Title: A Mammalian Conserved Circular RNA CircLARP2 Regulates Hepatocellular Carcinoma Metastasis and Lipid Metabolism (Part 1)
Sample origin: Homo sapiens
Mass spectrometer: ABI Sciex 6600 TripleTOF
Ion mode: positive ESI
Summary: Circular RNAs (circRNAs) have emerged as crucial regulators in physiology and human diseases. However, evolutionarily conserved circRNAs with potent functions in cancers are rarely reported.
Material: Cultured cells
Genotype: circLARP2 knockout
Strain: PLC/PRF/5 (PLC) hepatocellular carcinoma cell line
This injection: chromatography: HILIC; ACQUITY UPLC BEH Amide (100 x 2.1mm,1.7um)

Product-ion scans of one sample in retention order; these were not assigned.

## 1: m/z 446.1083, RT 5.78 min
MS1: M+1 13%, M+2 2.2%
strong, 20-100%: [164.0291]
medium, 5-20%: [305.0678 120.0032]
weak, 0-5%: [446.1129]

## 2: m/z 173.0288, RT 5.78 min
strong, 20-100%: [84.0792 80.9773]

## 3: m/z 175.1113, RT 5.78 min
strong, 20-100%: [70.0647]
weak, 0-5%: [112.0814 60.0536]

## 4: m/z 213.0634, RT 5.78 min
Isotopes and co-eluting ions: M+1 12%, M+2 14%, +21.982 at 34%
strong, 20-100%: [70.0600]

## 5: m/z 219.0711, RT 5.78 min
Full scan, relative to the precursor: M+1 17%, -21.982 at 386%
strong, 20-100%: [84.0831 84.0728 62.9841 62.9774]

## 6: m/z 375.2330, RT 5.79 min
strong, 20-100%: [375.2372 358.2123 271.1716 270.2029 242.2056 225.1694 173.0328 157.1046 112.0814 70.0623]

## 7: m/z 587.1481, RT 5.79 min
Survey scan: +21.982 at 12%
strong, 20-100%: [446.1100 305.0752]
medium, 5-20%: [164.0309]
weak, 0-5%: [468.0943 402.1085 402.0888 402.0775 120.0032]

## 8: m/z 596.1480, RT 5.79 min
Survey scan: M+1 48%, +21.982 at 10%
strong, 20-100%: [455.1184 314.0722]
medium, 5-20%: [446.1070 173.0328 164.0291]
weak, 0-5%: [461.0282 411.0793 305.0703 164.0363 104.1058]

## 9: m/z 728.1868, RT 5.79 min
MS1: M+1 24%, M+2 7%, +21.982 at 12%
strong, 20-100%: [587.1450 446.1070]
medium, 5-20%: [728.1805 609.1219 305.0580 164.0291]
weak, 0-5%: [609.1011 164.0399]

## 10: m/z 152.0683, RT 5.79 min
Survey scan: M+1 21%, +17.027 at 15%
strong, 20-100%: [107.0716 88.0380]

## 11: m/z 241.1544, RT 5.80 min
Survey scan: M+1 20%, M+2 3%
strong, 20-100%: [196.0904 168.0980 144.1032 128.1064 122.0702 98.9732 84.0792 58.0645]

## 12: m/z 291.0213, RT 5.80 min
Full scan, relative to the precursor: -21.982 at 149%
strong, 20-100%: [198.9739]
weak, 0-5%: [291.0200 137.0248 124.9389 104.9880 84.0792 62.9796]

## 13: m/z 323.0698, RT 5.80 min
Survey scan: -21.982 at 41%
strong, 20-100%: [182.0059 173.0328]

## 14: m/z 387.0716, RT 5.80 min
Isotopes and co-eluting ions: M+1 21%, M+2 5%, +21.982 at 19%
strong, 20-100%: [164.0273]
medium, 5-20%: [164.0507 120.0017]
weak, 0-5%: [305.0653 238.9993 173.0273]

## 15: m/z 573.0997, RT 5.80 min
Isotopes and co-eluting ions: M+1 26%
strong, 20-100%: [573.0958 432.0532 291.0248]
medium, 5-20%: [481.0491 361.9936 340.0184 305.0678 198.9739 173.0273 164.0273]

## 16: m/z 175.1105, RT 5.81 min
strong, 20-100%: [70.0634]
weak, 0-5%: [116.0735 112.0724 83.0605]

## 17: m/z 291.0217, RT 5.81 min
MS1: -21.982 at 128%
strong, 20-100%: [198.9758]
weak, 0-5%: [124.9325]

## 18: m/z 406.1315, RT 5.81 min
strong, 20-100%: [388.1314 305.0946 305.0725 244.0899 244.0767]
medium, 5-20%: [370.1045 316.0949 232.9937 208.0523 203.0500]

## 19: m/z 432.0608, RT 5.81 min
strong, 20-100%: [291.0222 198.9738]
medium, 5-20%: [432.0617 220.9550 164.0326 120.0678]
weak, 0-5%: [119.9970 102.0499 89.0548 62.9762]

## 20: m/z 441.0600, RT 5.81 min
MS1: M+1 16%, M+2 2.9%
strong, 20-100%: [291.0294 173.0253]
medium, 5-20%: [441.0607 220.9592 198.9916 198.9758]
weak, 0-5%: [349.0034 273.0002 219.0687]

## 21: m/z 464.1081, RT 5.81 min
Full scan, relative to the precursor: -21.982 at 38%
strong, 20-100%: [323.0861 173.0272]
medium, 5-20%: [314.0720 181.9906 164.0236]
weak, 0-5%: [214.9473 182.0115 179.9961 165.0240 62.9829]

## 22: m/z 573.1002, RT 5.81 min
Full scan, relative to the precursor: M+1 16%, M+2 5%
strong, 20-100%: [573.0989 432.0646 361.9934 291.0222 164.0308]
medium, 5-20%: [481.0766 481.0581 340.0027 305.0676 198.9758]

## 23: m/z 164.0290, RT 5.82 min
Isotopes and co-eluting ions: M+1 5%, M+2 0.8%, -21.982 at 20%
strong, 20-100%: [62.9807]
medium, 5-20%: [83.0631 66.0322 56.0530]
weak, 0-5%: [120.0001 66.0391]

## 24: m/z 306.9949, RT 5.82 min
strong, 20-100%: [214.9493 166.0708 166.0400 166.0292 164.0272]

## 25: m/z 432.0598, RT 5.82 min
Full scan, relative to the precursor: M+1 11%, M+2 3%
strong, 20-100%: [291.0174 198.9758 164.0254]
weak, 0-5%: [432.0617 273.0142 273.0002 220.9571 164.9301 120.0016 74.0616]

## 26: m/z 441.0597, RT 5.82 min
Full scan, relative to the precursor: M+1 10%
strong, 20-100%: [291.0270 173.0253]
medium, 5-20%: [441.0577 291.0031 220.9530 198.9896 198.9659]
weak, 0-5%: [164.9175 164.0308 129.0640]

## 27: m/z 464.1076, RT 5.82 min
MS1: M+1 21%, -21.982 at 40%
strong, 20-100%: [323.0608 173.0272]
medium, 5-20%: [322.9850 322.9547 314.0595 307.0023 291.0006 182.0039 179.9961 164.0344]

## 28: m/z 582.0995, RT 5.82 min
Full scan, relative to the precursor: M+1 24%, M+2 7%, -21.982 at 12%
strong, 20-100%: [441.0607 314.0695 291.0198 173.0327]
medium, 5-20%: [432.0617 371.0161 370.9918 361.9880 349.0060 164.0182]

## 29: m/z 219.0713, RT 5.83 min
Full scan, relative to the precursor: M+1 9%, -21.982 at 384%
strong, 20-100%: [85.0782 84.0805 62.9785]

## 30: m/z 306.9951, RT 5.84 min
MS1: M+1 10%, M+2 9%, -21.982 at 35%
strong, 20-100%: [214.9495 166.0293 164.0291 120.0032]

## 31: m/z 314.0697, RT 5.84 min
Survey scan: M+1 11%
strong, 20-100%: [173.0310]
weak, 0-5%: [296.0832 164.0273 62.9774]

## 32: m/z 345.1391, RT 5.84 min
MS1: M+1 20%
strong, 20-100%: [213.0890 211.1570 196.0727 195.0882 185.1015 168.0853 141.9806 114.0493 84.0548]
medium, 5-20%: [68.0457]

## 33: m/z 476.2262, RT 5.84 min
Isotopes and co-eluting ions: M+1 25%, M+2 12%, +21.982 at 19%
strong, 20-100%: [286.1621 286.1502 164.0273]
medium, 5-20%: [302.1175 269.1183 268.1487 175.1111 146.0581 112.0829 101.0658]

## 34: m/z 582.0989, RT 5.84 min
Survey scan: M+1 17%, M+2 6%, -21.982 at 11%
strong, 20-100%: [582.0995 441.0757 370.9920 361.9909 349.0273 291.0344 291.0200 173.0236]
medium, 5-20%: [176.0943 164.0237]

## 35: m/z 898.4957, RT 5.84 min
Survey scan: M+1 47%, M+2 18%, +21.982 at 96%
strong, 20-100%: [898.5087]
medium, 5-20%: [781.4341 781.3948 710.3662 641.3577]
weak, 0-5%: [692.3731 641.3933 611.3262 611.3019 473.2740]

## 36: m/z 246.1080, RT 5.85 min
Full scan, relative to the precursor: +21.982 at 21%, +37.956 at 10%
strong, 20-100%: [200.1054 182.1007 124.0436 62.9807]
medium, 5-20%: [246.1052 164.0849 97.0326 96.0468 85.0290 70.0600]

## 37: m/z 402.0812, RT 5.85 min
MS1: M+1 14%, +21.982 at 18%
strong, 20-100%: [164.0273 120.0032]
medium, 5-20%: [305.0629 261.0378 239.0058]
weak, 0-5%: [250.1026 239.0428 217.0478 120.0679 62.9774]

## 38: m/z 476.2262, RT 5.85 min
strong, 20-100%: [476.2195 164.0273]
medium, 5-20%: [302.1175 286.1431 269.1183 119.9940 89.0615 86.0948 70.0647 62.9785]

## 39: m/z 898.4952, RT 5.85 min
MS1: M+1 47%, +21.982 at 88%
strong, 20-100%: [781.4538 781.4224 710.3925 710.3550 692.3472 641.3613 641.3293 611.3157 593.3037 473.2709]

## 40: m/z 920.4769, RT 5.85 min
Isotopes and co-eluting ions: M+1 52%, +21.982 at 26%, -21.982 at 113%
strong, 20-100%: [920.4858]
weak, 0-5%: [917.5763 898.5087 898.4624 828.0696 798.5357 781.4027 710.3925 180.0057 179.9906]

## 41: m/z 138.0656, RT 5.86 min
strong, 20-100%: [96.0537]

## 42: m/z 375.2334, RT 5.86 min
strong, 20-100%: [375.2291 225.1779 175.1186 173.1216 173.0273 115.0826 112.0859 86.1014 70.0623 60.0580]

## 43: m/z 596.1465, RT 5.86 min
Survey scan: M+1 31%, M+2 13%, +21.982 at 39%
strong, 20-100%: [455.1096 314.0548 173.0310 164.0255]
medium, 5-20%: [596.1516 446.1071 314.0822 305.0581 184.0763 164.0363]

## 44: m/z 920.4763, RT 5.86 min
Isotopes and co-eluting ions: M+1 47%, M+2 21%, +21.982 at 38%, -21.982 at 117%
strong, 20-100%: [917.6360 917.6105 861.1105 843.6091 830.1577 179.9944]

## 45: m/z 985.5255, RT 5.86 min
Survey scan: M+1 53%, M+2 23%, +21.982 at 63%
strong, 20-100%: [985.5121]
medium, 5-20%: [920.5244 809.4853 809.4413]
weak, 0-5%: [920.4732 920.4349 896.5092 809.5052 809.4053 639.3345]

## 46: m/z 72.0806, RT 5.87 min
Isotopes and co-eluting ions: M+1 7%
strong, 20-100%: [72.0845 72.0797 42.0343]

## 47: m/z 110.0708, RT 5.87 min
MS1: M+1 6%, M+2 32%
strong, 20-100%: [110.0673 93.0396 83.0580 82.0570 82.0481 72.0797 66.0289 56.0499]

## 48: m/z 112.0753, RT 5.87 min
strong, 20-100%: [95.0578]

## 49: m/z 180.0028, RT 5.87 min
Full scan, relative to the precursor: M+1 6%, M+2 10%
strong, 20-100%: [78.9605]

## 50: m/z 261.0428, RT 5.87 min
strong, 20-100%: [164.0273 120.0048 86.0974 84.0432]
medium, 5-20%: [142.0459 132.0990 130.0478 86.0583 62.9807 56.0520]

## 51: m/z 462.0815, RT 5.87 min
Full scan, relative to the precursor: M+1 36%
strong, 20-100%: [180.0057 164.0291]
medium, 5-20%: [341.0039 321.0562 305.0679 272.1235 262.1265 255.1076 173.0199 73.0445]

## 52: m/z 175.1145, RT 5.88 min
strong, 20-100%: [70.0647]
weak, 0-5%: [71.0479 60.0536]

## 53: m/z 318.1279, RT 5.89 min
strong, 20-100%: [189.0222 154.0654 136.0430 109.0231 84.0471]
medium, 5-20%: [136.0593 108.0642 108.0481]

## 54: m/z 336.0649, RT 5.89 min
strong, 20-100%: [336.0604 318.0770 195.0097 188.0305 173.0347 168.0470 160.9732]

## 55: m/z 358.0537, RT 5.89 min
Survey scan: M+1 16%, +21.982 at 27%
strong, 20-100%: [164.0291 120.0033]
medium, 5-20%: [173.0236]

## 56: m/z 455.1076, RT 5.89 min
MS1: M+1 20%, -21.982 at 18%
strong, 20-100%: [314.0772 173.0292 164.0309]
medium, 5-20%: [314.1246 270.0482 261.0401 191.1125 164.0399 120.0033 110.0703]

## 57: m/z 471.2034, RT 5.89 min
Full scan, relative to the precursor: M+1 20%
strong, 20-100%: [471.2098]
medium, 5-20%: [358.1486 358.1194 351.1597 243.0856 188.9990 128.9572]
weak, 0-5%: [313.0844 173.0162 123.0534]

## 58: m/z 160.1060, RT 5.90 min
strong, 20-100%: [101.0587 100.0765 72.0833 59.0462 56.0468 55.0528 43.0194]

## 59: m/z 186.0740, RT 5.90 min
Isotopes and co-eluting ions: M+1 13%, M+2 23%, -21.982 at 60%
strong, 20-100%: [126.0818 118.9909 117.9890 110.0614 100.9867 86.0896 83.0567]

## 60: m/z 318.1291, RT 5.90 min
strong, 20-100%: [154.0584 136.0544 108.0598 108.0539]
medium, 5-20%: [189.1284 76.0337]

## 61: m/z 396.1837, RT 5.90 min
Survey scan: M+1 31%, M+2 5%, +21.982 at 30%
strong, 20-100%: [396.1849 325.1329 189.0222]
medium, 5-20%: [339.1562 254.1076 232.9767 226.0749 173.0310 119.9986 101.0644]

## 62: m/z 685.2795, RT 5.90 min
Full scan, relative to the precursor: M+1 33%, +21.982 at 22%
strong, 20-100%: [641.2937 607.3268 607.2783 603.1437 403.0672 263.1535 164.0291]
medium, 5-20%: [305.0556 263.1239 84.0741]

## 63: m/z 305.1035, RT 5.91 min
strong, 20-100%: [164.0292 120.0017]
medium, 5-20%: [176.0590 62.9807]
weak, 0-5%: [260.0852 174.0103]

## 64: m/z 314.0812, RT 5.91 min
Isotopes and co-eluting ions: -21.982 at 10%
strong, 20-100%: [296.0616 173.0329 164.0256 119.9971]

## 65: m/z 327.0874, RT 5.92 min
strong, 20-100%: [238.9951 141.9940 141.9840 118.9971]
medium, 5-20%: [239.0060 206.0508 151.1076 146.0293 112.9550 98.9789]

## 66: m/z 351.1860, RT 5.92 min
strong, 20-100%: [231.1444 172.1025 128.0715]
medium, 5-20%: [256.1232 256.1075 214.1160 172.1099 130.0831 112.0740 60.0536]

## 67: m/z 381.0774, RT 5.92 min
strong, 20-100%: [381.0825 308.0894 284.1027 249.1059 232.9747 176.0366 164.0292 70.0623]

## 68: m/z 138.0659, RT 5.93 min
strong, 20-100%: [96.0550]

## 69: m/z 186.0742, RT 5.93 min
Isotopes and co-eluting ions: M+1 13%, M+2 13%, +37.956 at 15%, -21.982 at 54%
strong, 20-100%: [118.9954 117.9813 81.0417]

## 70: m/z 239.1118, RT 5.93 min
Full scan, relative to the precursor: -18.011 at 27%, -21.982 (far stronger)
strong, 20-100%: [150.0642 120.0616 102.0527 74.0544 56.0509]

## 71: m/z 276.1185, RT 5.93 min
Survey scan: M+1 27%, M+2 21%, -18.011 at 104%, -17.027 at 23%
strong, 20-100%: [258.1080 240.1105 230.1411 189.0394 172.0691 132.0811 116.0690 97.0298 73.0228]

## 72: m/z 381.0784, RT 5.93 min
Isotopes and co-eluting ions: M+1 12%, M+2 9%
strong, 20-100%: [321.1768 308.0742 266.0677 263.0598 232.9894]

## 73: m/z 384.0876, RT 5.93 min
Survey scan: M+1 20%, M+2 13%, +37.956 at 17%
strong, 20-100%: [206.0626 206.0424 177.0316 146.0292 138.0547 100.0202 70.0646]
medium, 5-20%: [114.0522 104.0642 85.0354]

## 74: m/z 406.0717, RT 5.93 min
strong, 20-100%: [406.0657 388.1286 305.0872 305.0750 244.0943 244.0679 226.0684 203.0500]
medium, 5-20%: [245.0678 208.0665]

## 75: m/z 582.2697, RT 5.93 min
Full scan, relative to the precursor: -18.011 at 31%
strong, 20-100%: [565.2339 540.2396 406.1394 406.1167 300.1250 221.1138]

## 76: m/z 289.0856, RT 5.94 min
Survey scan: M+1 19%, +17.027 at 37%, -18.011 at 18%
strong, 20-100%: [289.0839 228.0717 175.1148 154.0514 136.0691 96.0427 72.0785 70.0635 61.0574]

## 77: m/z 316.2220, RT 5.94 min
strong, 20-100%: [200.1332 169.9523 166.0473 144.1049 116.0675 100.0821]

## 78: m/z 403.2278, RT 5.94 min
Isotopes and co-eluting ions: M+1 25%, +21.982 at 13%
strong, 20-100%: [403.2252 304.1750 304.1603 288.1433 252.0910 179.9962 165.0258 164.0291 132.0796 70.0694]

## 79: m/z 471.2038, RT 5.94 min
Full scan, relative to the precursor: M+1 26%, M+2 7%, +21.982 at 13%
strong, 20-100%: [471.2096 358.1245]
medium, 5-20%: [358.1405 351.1543 321.0033 243.1053 243.0899 225.0829 123.0534 123.0456]

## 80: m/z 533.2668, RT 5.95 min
strong, 20-100%: [533.2664 471.1974]
medium, 5-20%: [516.2352 431.8633 405.2028 164.0345]

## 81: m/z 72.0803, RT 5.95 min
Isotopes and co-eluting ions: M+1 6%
strong, 20-100%: [72.0833 42.0371]

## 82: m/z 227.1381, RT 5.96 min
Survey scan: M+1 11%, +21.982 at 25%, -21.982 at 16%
strong, 20-100%: [84.0806]

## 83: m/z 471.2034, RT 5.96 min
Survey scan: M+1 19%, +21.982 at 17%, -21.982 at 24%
strong, 20-100%: [471.2007 358.1221]
medium, 5-20%: [358.1061 351.1887 351.1703 351.1545 305.0066 243.0923 128.9540 123.0503]

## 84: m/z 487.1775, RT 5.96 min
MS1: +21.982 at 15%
strong, 20-100%: [487.1712 204.0867 186.0740 104.0643]
medium, 5-20%: [222.0972 164.0292 138.0631]

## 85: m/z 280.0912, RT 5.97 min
strong, 20-100%: [216.1192 198.1166 152.1007 150.0987 143.0526 138.0004 123.0737 122.0733 104.1015 72.0738]

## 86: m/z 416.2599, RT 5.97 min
strong, 20-100%: [399.2536 247.9538 225.1800 225.1652 171.1121 164.0291 157.1082 130.0782 129.0545 70.0658]

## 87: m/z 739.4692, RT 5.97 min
strong, 20-100%: [721.4994 721.4315 422.1216 422.0725 357.2450 357.2237 270.1405]

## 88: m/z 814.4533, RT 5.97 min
strong, 20-100%: [814.4424]
medium, 5-20%: [695.2973 314.1395 70.0635]

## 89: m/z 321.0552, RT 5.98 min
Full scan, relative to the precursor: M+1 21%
strong, 20-100%: [180.0151 180.0057 179.9925 164.0327 129.0944 119.9971]

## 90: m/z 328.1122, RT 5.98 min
strong, 20-100%: [196.0728 150.0660]

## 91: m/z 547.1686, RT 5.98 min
strong, 20-100%: [406.1284]
medium, 5-20%: [422.1418 422.0956 350.0782 164.0381 164.0237]
weak, 0-5%: [422.1100 267.0453 165.0151 120.0002]

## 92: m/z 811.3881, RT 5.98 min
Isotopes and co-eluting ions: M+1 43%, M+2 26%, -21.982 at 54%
strong, 20-100%: [808.8696 808.8137 802.3644 751.0255 588.1295 547.2884]

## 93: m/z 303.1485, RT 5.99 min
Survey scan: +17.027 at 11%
strong, 20-100%: [98.1000 98.0945 98.0875 72.0797]

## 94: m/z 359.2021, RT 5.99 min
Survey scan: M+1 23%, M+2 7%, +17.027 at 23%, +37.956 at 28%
strong, 20-100%: [229.1404 229.1192 227.1156 175.1186 158.1031 158.0925 114.0673 112.0859 70.0623 44.0514]

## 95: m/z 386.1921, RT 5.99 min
strong, 20-100%: [369.2267 350.2649 266.1344 254.1591 254.1232 230.1605 168.0579 158.1031 157.1064 70.0635]

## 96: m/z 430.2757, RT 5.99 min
strong, 20-100%: [430.2762 395.2484 302.1150 289.0600 239.1514 211.1550 164.0291 164.0129 86.1013 70.0611]

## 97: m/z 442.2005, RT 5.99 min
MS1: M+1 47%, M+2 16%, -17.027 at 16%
strong, 20-100%: [164.0201 59.0592]

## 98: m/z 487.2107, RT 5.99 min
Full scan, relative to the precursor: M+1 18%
strong, 20-100%: [366.1522 366.1361 222.1097 222.0930 204.0907 186.0778 186.0701 164.0363 138.0548 104.0642]

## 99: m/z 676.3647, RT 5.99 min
strong, 20-100%: [676.3712]
medium, 5-20%: [435.1872 417.1962 305.0531 180.0019 164.0309]

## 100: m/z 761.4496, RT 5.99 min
strong, 20-100%: [761.4668 761.4047 761.3388]
medium, 5-20%: [761.6917 761.5637 761.3000 761.2806]

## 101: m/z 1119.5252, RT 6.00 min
strong, 20-100%: [1119.5258]
medium, 5-20%: [789.4326 789.3853]

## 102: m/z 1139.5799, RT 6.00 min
strong, 20-100%: [1139.5833]
weak, 0-5%: [1119.5775]

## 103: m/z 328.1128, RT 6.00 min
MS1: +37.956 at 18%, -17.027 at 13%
strong, 20-100%: [196.0649 150.0643]
weak, 0-5%: [274.1300 141.9772]

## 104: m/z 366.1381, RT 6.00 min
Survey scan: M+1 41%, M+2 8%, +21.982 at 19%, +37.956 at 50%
strong, 20-100%: [168.0725 144.0627 138.0532 98.0611 96.0441]
medium, 5-20%: [192.0675 174.0584 164.9392 110.0703 109.0260]

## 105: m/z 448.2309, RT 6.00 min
strong, 20-100%: [377.1970 360.1672 228.1566 228.1290 221.0826 211.1100 165.0367 164.0273 128.9524]

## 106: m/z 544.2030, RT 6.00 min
strong, 20-100%: [544.2026 396.0059 305.0948 184.0782 179.9887 164.0273 104.1087]

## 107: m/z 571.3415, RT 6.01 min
strong, 20-100%: [411.2418 411.2133 406.1482 387.1855 363.1736 345.2414 340.1740 227.1029 165.0331 161.1301]

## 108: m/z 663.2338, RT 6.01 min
strong, 20-100%: [603.0885 280.1091 280.0996 164.0183 104.0986]

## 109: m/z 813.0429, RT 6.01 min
strong, 20-100%: [751.0485 672.3353 646.3246 180.0019]

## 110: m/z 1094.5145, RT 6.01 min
strong, 20-100%: [813.0593]

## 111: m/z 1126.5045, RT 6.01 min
strong, 20-100%: [1126.8396 1126.5613 1126.5094]
medium, 5-20%: [1126.8632 1126.7500 1126.4150]

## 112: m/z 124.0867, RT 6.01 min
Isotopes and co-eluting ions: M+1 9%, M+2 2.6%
strong, 20-100%: [83.0657]

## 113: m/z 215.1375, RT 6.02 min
strong, 20-100%: [215.1369 128.0746 100.0779 98.0555 70.0670 58.0666]
medium, 5-20%: [118.0852 112.0710 60.0786]

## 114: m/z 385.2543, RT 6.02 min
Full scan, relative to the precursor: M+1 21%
strong, 20-100%: [368.2228 272.1698 255.1524 229.1489 175.1223 157.1046 140.0831 139.0588 112.0874 70.0635]

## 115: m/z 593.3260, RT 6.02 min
strong, 20-100%: [406.1537 406.1367]
medium, 5-20%: [571.2941 571.2773 571.2571 210.0293 210.0028]

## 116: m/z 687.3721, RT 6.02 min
strong, 20-100%: [598.9888 263.1375]

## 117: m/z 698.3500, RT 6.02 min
strong, 20-100%: [698.3574 696.6168 687.6813 654.2474 557.2247 164.0327]

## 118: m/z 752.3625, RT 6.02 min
strong, 20-100%: [752.8247 752.4083 752.3274 751.8919]
